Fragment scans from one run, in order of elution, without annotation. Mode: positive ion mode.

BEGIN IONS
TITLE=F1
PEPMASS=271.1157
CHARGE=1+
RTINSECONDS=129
66.019 7
71.977 6
74.015 7
78.030 6
86.097 13
91.889 10
126.128 7
162.131 6
178.830 6
202.941 7
271.116 100
END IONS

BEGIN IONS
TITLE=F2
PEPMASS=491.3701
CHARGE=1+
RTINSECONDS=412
59.050 7
69.070 6
79.943 5
82.945 16
89.060 7
90.977 18
96.096 7
103.985 8
133.086 8
158.964 8
196.054 6
211.071 11
216.066 7
218.920 10
221.838 6
226.951 6
268.140 17
269.149 8
387.344 6
491.370 100
END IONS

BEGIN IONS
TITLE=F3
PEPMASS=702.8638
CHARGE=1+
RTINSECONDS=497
90.977 55
158.964 56
226.952 100
227.955 4
294.939 4
362.927 11
END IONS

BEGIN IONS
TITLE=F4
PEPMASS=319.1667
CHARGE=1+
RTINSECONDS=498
50.983 1
59.075 1
64.978 3
70.011 1
70.039 1
90.977 20
104.909 1
106.944 1
114.927 1
114.931 2
142.181 1
161.833 2
182.895 2
184.889 47
222.921 2
252.876 7
319.167 100
END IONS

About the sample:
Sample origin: Homo sapiens
Mass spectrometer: Q Exactive
Study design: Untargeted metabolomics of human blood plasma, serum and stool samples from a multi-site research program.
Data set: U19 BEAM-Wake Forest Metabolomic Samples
